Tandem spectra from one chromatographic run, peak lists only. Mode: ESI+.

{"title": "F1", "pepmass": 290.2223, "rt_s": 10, "mass": [119.8937,178.8131,207.1379,240.7684,250.1592,257.2493], "h": [563,1000,397,541,687,438]}

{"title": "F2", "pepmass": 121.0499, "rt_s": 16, "mass": [121.0378,121.0508,121.0616,121.0754,121.0940], "h": [169,1000,131,21,9]}

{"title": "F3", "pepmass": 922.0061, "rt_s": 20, "mass": [166.1116,187.2113,190.1817,229.9231,363.1151,371.2483,515.9474,598.0007,648.7170,707.5085,922.0146], "h": [7,10,11,13,6,9,26,14,20,7,1000]}

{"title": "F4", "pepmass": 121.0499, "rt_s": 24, "mass": [121.0268,121.0402,121.0502,121.0734,121.0885,121.1033,121.1152], "h": [35,143,1000,34,13,6,5]}

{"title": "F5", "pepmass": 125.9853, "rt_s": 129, "mass": [104.1821,121.9625,122.0136,122.3077], "h": [66,1000,40,142]}

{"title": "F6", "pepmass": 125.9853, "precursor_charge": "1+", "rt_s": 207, "mass": [100.9557,103.0569,103.0787,108.0477,108.0586,109.0627,109.0857,111.0029], "h": [1000,628,46,504,86,455,39,578]}

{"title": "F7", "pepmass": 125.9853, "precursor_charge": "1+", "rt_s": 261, "mass": [124.9584], "h": [1000]}

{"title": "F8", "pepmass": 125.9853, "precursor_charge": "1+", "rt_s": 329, "mass": [100.9593,100.9669,105.9611,105.9826], "h": [396,127,1000,40]}

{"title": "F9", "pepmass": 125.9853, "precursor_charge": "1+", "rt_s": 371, "mass": [100.9573,101.5335,101.5438], "h": [1000,688,216]}

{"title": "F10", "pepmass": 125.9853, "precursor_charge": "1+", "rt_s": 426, "mass": [100.0741,100.0867,100.0947], "h": [1000,144,89]}

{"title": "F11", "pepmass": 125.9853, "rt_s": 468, "mass": [101.1395,101.2498,102.0299,103.7620,107.5293,111.8140,112.3304], "h": [148,181,558,1000,99,231,199]}

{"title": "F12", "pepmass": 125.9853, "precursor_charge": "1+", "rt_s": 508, "mass": [100.9583,100.9695,100.9823,106.1258,111.0869], "h": [983,226,47,116,1000]}

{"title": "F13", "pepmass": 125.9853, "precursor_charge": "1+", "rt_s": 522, "mass": [109.0832,109.1799,109.2416,112.2345,114.7184,117.6071,122.0319], "h": [549,659,622,1000,674,253,482]}

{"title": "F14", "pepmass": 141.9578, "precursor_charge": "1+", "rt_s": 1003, "mass": [100.9321,101.9302,102.0117,102.9366,103.0082,103.9553,104.0086,104.0293,105.0084], "h": [434,47,137,40,34,81,1000,35,30]}

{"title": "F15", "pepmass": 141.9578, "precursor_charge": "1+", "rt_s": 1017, "mass": [100.9327,102.0135,103.9510,103.9568,104.0088,104.0308], "h": [240,122,48,92,1000,42]}

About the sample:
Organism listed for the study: Environmental
Acquired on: Agilent 6545 LC/Q-TOF
Treatment: praziquantel
Material: ex vivo human gut microbiome community
Dataset: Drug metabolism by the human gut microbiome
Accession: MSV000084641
